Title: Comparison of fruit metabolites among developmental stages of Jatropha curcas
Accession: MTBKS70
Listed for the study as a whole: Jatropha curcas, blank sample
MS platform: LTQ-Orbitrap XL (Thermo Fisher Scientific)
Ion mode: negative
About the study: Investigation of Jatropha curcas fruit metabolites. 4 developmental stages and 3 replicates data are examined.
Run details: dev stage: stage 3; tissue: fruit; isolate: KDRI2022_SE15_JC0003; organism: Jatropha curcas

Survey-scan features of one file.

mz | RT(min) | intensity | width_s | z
1060.823 | 4.83 | 7.0e4 | 9 | -
959.505 | 4.83 | 6.9e4 | 11 | 1
717.880 | 4.83 | 6.8e4 | 14 | 2
729.879 | 4.86 | 5.8e5 | 16 | 2
558.909 | 4.86 | 5.6e5 | 16 | 2
958.838 | 4.86 | 2.7e5 | 13 | 2
702.882 | 4.86 | 2.2e5 | 16 | -
615.399 | 4.86 | 2.1e5 | 13 | -
560.908 | 4.86 | 2.0e5 | 11 | -
543.911 | 4.86 | 1.9e5 | 11 | 2
816.863 | 4.86 | 1.8e5 | 13 | 2
675.886 | 4.86 | 1.7e5 | 18 | 1
1073.818 | 4.86 | 1.6e5 | 13 | 1
957.839 | 4.86 | 1.6e5 | 14 | 2
1072.819 | 4.86 | 1.4e5 | 11 | -
758.874 | 4.86 | 1.3e5 | 11 | 2
561.906 | 4.86 | 1.3e5 | 20 | -
772.372 | 4.86 | 1.1e5 | 13 | -
815.865 | 4.86 | 1.0e5 | 16 | 2
930.843 | 4.86 | 8.5e4 | 13 | 2
604.399 | 4.86 | 7.6e4 | 13 | -
1073.319 | 4.86 | 7.3e4 | 13 | -
996.832 | 4.86 | 7.2e4 | 8 | -
882.518 | 4.86 | 6.8e4 | 9 | 3
616.896 | 4.89 | 5.9e5 | 18 | 1
728.879 | 4.89 | 4.2e5 | 18 | 2
502.418 | 4.89 | 3.4e5 | 14 | 1
786.869 | 4.89 | 3.1e5 | 10 | 2
601.901 | 4.89 | 2.5e5 | 9 | 2
544.910 | 4.89 | 2.2e5 | 13 | 2
701.885 | 4.89 | 2.1e5 | 11 | -
588.403 | 4.89 | 2.1e5 | 13 | -
601.402 | 4.89 | 2.0e5 | 13 | -
102.989 | 4.89 | 1.8e5 | 21 | -
589.402 | 4.89 | 1.8e5 | 13 | 1
772.871 | 4.89 | 1.7e5 | 13 | 2
703.882 | 4.89 | 1.7e5 | 16 | -
658.891 | 4.89 | 1.7e5 | 11 | 1
671.889 | 4.89 | 1.6e5 | 11 | -
700.884 | 4.89 | 1.6e5 | 16 | -
900.850 | 4.89 | 1.5e5 | 8 | 2
873.854 | 4.89 | 1.5e5 | 11 | 2
842.859 | 4.89 | 1.3e5 | 14 | 2
660.389 | 4.89 | 1.3e5 | 13 | 2
530.913 | 4.89 | 1.2e5 | 13 | -
829.362 | 4.89 | 1.2e5 | 6 | 2
658.392 | 4.89 | 1.1e5 | 11 | -
959.172 | 4.89 | 1.0e5 | 11 | -
944.342 | 4.89 | 9.4e4 | 13 | 2
806.532 | 4.89 | 8.5e4 | 11 | 3
818.361 | 4.89 | 8.5e4 | 14 | 2
921.512 | 4.89 | 7.3e4 | 10 | 3
657.891 | 4.89 | 6.8e4 | 11 | -
615.899 | 4.91 | 8.3e5 | 16 | 2
730.877 | 4.91 | 7.7e5 | 14 | 1
474.921 | 4.91 | 6.7e5 | 18 | 1
672.889 | 4.91 | 4.7e5 | 14 | 2
844.858 | 4.91 | 4.4e5 | 13 | 2
504.913 | 4.91 | 4.3e5 | 16 | -
390.934 | 4.91 | 4.2e5 | 18 | -
276.953 | 4.91 | 3.2e5 | 18 | -
731.378 | 4.91 | 2.9e5 | 14 | 1
760.873 | 4.91 | 1.8e5 | 11 | 2
846.857 | 4.91 | 1.7e5 | 13 | 2
1017.827 | 4.91 | 1.5e5 | 9 | 1
644.394 | 4.91 | 1.5e5 | 6 | 2
775.370 | 4.91 | 1.3e5 | 13 | 2
988.832 | 4.91 | 1.3e5 | 11 | -
987.834 | 4.91 | 1.2e5 | 11 | -
717.380 | 4.91 | 1.1e5 | 14 | 1
1102.813 | 4.91 | 1.1e5 | 8 | -
530.414 | 4.91 | 1.0e5 | 11 | -
886.852 | 4.91 | 1.0e5 | 11 | 2
487.422 | 4.91 | 9.9e4 | 13 | 2
488.420 | 4.91 | 9.0e4 | 14 | 2
600.901 | 4.91 | 8.9e4 | 13 | -
790.367 | 4.91 | 8.7e4 | 9 | 2
702.383 | 4.91 | 8.0e4 | 13 | -
1188.798 | 4.91 | 7.8e4 | 11 | 1
1058.821 | 4.91 | 7.6e4 | 8 | -
785.869 | 4.91 | 7.4e4 | 11 | 2
874.187 | 4.91 | 7.3e4 | 13 | -
303.911 | 4.94 | 6.5e5 | 10 | -
417.891 | 4.94 | 3.6e5 | 13 | 1
531.871 | 4.94 | 2.5e5 | 13 | 1
402.916 | 4.94 | 1.1e5 | 11 | -
288.936 | 4.94 | 1.0e5 | 15 | -
617.857 | 4.94 | 7.6e4 | 13 | -
503.877 | 4.94 | 6.7e4 | 11 | -
447.922 | 4.97 | 1.2e5 | 25 | -
516.896 | 4.97 | 8.2e4 | 16 | -
262.930 | 4.99 | 1.4e5 | 25 | -
289.948 | 4.99 | 1.3e5 | 23 | -
189.931 | 4.99 | 1.0e5 | 20 | -
264.927 | 4.99 | 9.0e4 | 27 | -
322.941 | 5.02 | 1.9e5 | 10 | -
750.025 | 5.02 | 9.5e4 | 10 | -
376.910 | 5.02 | 7.6e4 | 23 | -
304.910 | 5.02 | 7.2e4 | 20 | -
879.165 | 5.02 | 6.8e4 | 9 | 1
148.949 | 5.05 | 1.3e5 | 10 | -
333.942 | 5.05 | 8.4e4 | 12 | -
506.905 | 5.05 | 7.4e4 | 9 | -
622.882 | 5.05 | 7.3e4 | 9 | -
636.044 | 5.08 | 2.3e5 | 11 | 1
226.064 | 5.08 | 2.2e5 | 12 | -
765.185 | 5.08 | 1.5e5 | 12 | 1
508.902 | 5.08 | 8.8e4 | 11 | -
253.056 | 5.08 | 7.2e4 | 23 | -
510.899 | 5.08 | 6.8e4 | 9 | -
1449.790 | 5.11 | 1.8e5 | 17 | 1
208.063 | 5.11 | 1.4e5 | 16 | -
528.164 | 5.11 | 1.2e5 | 14 | -
865.294 | 5.11 | 1.0e5 | 14 | -
208.054 | 5.11 | 7.8e4 | 40 | -
835.352 | 5.14 | 7.8e4 | 14 | 1
1178.427 | 5.17 | 3.8e5 | 17 | 1
1319.648 | 5.17 | 1.6e5 | 17 | 1
962.496 | 5.17 | 1.5e5 | 16 | 1
1049.287 | 5.17 | 1.3e5 | 14 | 1
190.928 | 5.17 | 9.7e4 | 16 | -
444.089 | 5.17 | 8.6e4 | 12 | -
140.986 | 5.17 | 8.2e4 | 14 | -
199.058 | 5.17 | 7.5e4 | 58 | -
174.956 | 5.17 | 7.0e4 | 21 | -
659.393 | 5.20 | 6.2e5 | 19 | 1
1145.683 | 5.20 | 6.2e5 | 19 | 1
440.927 | 5.20 | 5.2e5 | 14 | 1
222.956 | 5.20 | 4.7e5 | 23 | 1
406.963 | 5.20 | 2.7e5 | 9 | -
1448.787 | 5.20 | 2.1e5 | 16 | -
384.078 | 5.20 | 1.7e5 | 16 | -
322.122 | 5.20 | 1.4e5 | 17 | -
572.064 | 5.20 | 1.1e5 | 16 | 1
411.097 | 5.20 | 1.1e5 | 11 | -
429.019 | 5.23 | 7.0e5 | 9 | 1
264.967 | 5.23 | 6.7e5 | 21 | 1
438.930 | 5.23 | 3.7e5 | 14 | 1
688.096 | 5.23 | 2.5e5 | 7 | -
399.009 | 5.23 | 2.4e5 | 7 | -
304.112 | 5.23 | 2.4e5 | 17 | 1
584.153 | 5.23 | 1.6e5 | 9 | 2
399.024 | 5.23 | 9.2e4 | 14 | -
268.961 | 5.23 | 7.5e4 | 21 | -
241.011 | 5.26 | 1.2e5 | 7 | -
320.977 | 5.26 | 1.1e5 | 5 | -
308.978 | 5.26 | 7.0e4 | 9 | -
360.970 | 5.28 | 5.6e5 | 7 | -
416.089 | 5.28 | 3.6e5 | 7 | 1
444.931 | 5.28 | 3.1e5 | 7 | -
286.949 | 5.28 | 2.1e5 | 7 | -
288.946 | 5.28 | 1.3e5 | 7 | -
608.022 | 5.28 | 1.2e5 | 7 | -
242.939 | 5.28 | 1.0e5 | 7 | -
719.192 | 5.28 | 7.3e4 | 10 | -
460.905 | 5.31 | 5.9e5 | 7 | -
302.923 | 5.31 | 4.2e5 | 10 | -
516.024 | 5.31 | 3.9e5 | 11 | -
432.856 | 5.31 | 3.6e5 | 12 | -
264.934 | 5.31 | 3.4e5 | 7 | -
348.895 | 5.31 | 3.3e5 | 11 | -
304.920 | 5.31 | 3.2e5 | 9 | -
544.866 | 5.31 | 2.8e5 | 5 | -
599.985 | 5.31 | 2.4e5 | 14 | -
500.050 | 5.31 | 2.1e5 | 7 | -
386.884 | 5.31 | 1.8e5 | 21 | -
370.910 | 5.31 | 1.2e5 | 9 | -
180.973 | 5.31 | 1.2e5 | 9 | -
388.881 | 5.31 | 1.2e5 | 14 | -
584.805 | 5.31 | 9.1e4 | 9 | -
198.945 | 5.31 | 8.9e4 | 12 | -
372.907 | 5.31 | 8.6e4 | 5 | -
516.817 | 5.34 | 3.4e5 | 12 | -
484.025 | 5.34 | 1.5e5 | 9 | -
470.845 | 5.34 | 1.1e5 | 19 | -
686.738 | 5.34 | 9.6e4 | 10 | -
446.068 | 5.34 | 8.7e4 | 16 | -
556.804 | 5.34 | 8.3e4 | 17 | -
554.806 | 5.34 | 7.5e4 | 17 | -
554.722 | 5.37 | 7.1e5 | 9 | -
286.864 | 5.37 | 6.3e5 | 7 | -
370.826 | 5.37 | 6.3e5 | 7 | -
454.787 | 5.37 | 5.9e5 | 7 | -
538.748 | 5.37 | 5.0e5 | 7 | -
248.908 | 5.37 | 4.1e5 | 7 | -
622.709 | 5.37 | 4.0e5 | 7 | -
706.670 | 5.37 | 3.9e5 | 7 | -
472.759 | 5.37 | 3.4e5 | 9 | -
388.798 | 5.37 | 3.3e5 | 9 | -
556.720 | 5.37 | 3.0e5 | 9 | -
790.631 | 5.37 | 2.8e5 | 9 | -
164.947 | 5.37 | 2.5e5 | 7 | -
874.593 | 5.37 | 2.2e5 | 7 | -
958.554 | 5.37 | 2.1e5 | 7 | -
266.880 | 5.37 | 2.1e5 | 7 | -
724.642 | 5.37 | 2.1e5 | 7 | -
540.746 | 5.37 | 1.9e5 | 7 | -
792.630 | 5.37 | 1.8e5 | 7 | -
182.919 | 5.37 | 1.6e5 | 7 | -
597.106 | 5.37 | 9.2e4 | 7 | -
